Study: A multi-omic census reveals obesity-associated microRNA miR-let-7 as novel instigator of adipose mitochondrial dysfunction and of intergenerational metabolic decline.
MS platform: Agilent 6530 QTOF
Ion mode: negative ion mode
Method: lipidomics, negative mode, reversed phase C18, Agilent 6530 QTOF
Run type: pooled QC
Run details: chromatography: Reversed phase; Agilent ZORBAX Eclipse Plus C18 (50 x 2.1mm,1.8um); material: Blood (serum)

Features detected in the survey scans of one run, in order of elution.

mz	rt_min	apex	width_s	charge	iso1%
202.032	9.14	1.4e3	5	-	-
288.021	9.14	1.4e3	3	-	-
146.972	9.14	1.4e3	6	-	-
239.004	9.14	1.2e3	9	-	-
217.125	9.14	2.5e3	3	-	-
341.113	9.14	2.2e3	67	-	-
447.025	9.14	1.6e3	6	-	-
203.032	9.14	1.5e3	10	-	-
307.031	9.14	1.4e3	15	-	-
520.909	9.14	1.4e3	5	-	-
212.101	9.14	1.2e3	7	-	-
367.007	9.16	1.5e3	3	-	-
171.101	9.16	1.3e3	16	-	-
155.032	9.17	1.4e3	6	-	-
325.188	9.17	1.3e3	5	-	-
182.993	9.17	1.3e3	45	-	-
499.039	9.17	1.2e3	7	-	-
687.009	9.17	1.1e3	25	-	-
455.108	9.18	1.1e3	2	-	-
365.029	9.19	1.8e3	4	-	-
134.050	9.19	1.2e3	32	-	-
752.713	9.19	2.7e3	7	1	58
269.093	9.19	1.8e3	22	-	-
389.023	9.19	1.1e3	4	-	-
311.172	9.20	1.3e3	5	-	-
430.159	9.20	1.2e3	64	-	-
389.030	9.20	1.1e3	4	-	-
309.177	9.21	2.2e3	114	-	-
121.034	9.21	1.9e3	57	-	-
225.019	9.21	1.5e3	4	-	-
356.967	9.21	1.2e3	11	-	-
159.113	9.21	1.2e3	6	-	-
382.134	9.21	1.1e3	5	-	-
687.001	9.21	1.1e3	5	-	-
367.001	9.22	1.5e3	6	-	-
720.688	9.23	1.3e3	7	-	-
722.702	9.24	2.2e3	9	1	48
523.008	9.24	1.3e3	4	-	-
269.245	9.24	1.3e3	7	-	-
284.270	9.24	1.2e3	75	-	-
217.123	9.24	2.5e3	2	-	-
531.003	9.24	2.1e3	73	-	-
739.702	9.24	1.3e3	9	-	-
782.725	9.25	2.7e3	9	1	61
335.036	9.25	1.9e3	13	-	-
809.740	9.25	1.2e3	9	-	-
155.004	9.26	2.6e3	20	-	-
836.698	9.26	1.8e3	8	1	55
253.033	9.26	1.6e3	5	-	-
499.172	9.26	1.5e3	38	-	-
171.102	9.26	1.4e3	4	-	-
758.678	9.26	1.3e3	9	1	69
423.135	9.26	1.2e3	3	-	-
785.700	9.26	1.1e3	8	-	-
277.188	9.27	1.9e3	50	-	-
307.028	9.27	1.5e3	5	-	-
195.088	9.27	1.4e3	4	-	-
285.002	9.27	1.3e3	3	-	-
489.282	9.27	1.2e3	5	-	-
499.036	9.27	1.1e3	10	-	-
808.738	9.28	1.6e3	8	-	-
233.031	9.28	1.1e3	6	-	-
403.120	9.28	1.1e3	5	-	-
605.010	9.29	1.3e3	2	-	-
375.182	9.29	1.2e3	20	-	-
423.129	9.29	1.1e3	8	-	-
505.003	9.31	1.6e3	94	-	-
455.102	9.31	1.1e3	6	-	-
396.987	9.31	1.1e3	12	-	-
288.023	9.32	1.4e3	2	-	-
783.014	9.32	1.4e3	5	-	-
297.243	9.32	1.1e3	5	-	-
234.979	9.33	1.2e3	32	-	-
284.991	9.33	1.1e3	5	-	-
226.001	9.33	1.1e3	17	-	-
223.143	9.33	2.9e3	10	-	-
225.017	9.33	1.6e3	3	-	-
171.099	9.33	1.2e3	2	-	-
353.203	9.34	1.4e3	3	-	-
401.136	9.35	1.4e3	14	-	-
282.255	9.36	1.9e3	58	-	-
202.033	9.36	1.4e3	22	-	-
233.034	9.37	1.8e3	8	-	-
225.022	9.37	1.8e3	5	-	-
159.111	9.37	1.1e3	5	-	-
983.008	9.38	1.5e3	116	-	-
146.974	9.38	1.1e3	21	-	-
365.032	9.38	1.6e3	18	-	-
466.317	9.38	1.1e3	3	-	-
297.086	9.39	1.9e3	59	-	-
203.029	9.39	1.6e3	26	-	-
221.002	9.40	1.9e3	18	-	-
253.034	9.40	1.8e3	22	-	-
303.003	9.40	1.5e3	15	-	-
489.287	9.40	1.4e3	31	-	-
301.010	9.40	1.4e3	13	-	-
155.007	9.41	2.8e3	9	-	-
159.080	9.41	1.8e3	7	-	-
299.147	9.42	1.4e3	8	-	-
142.121	9.42	1.2e3	8	-	-
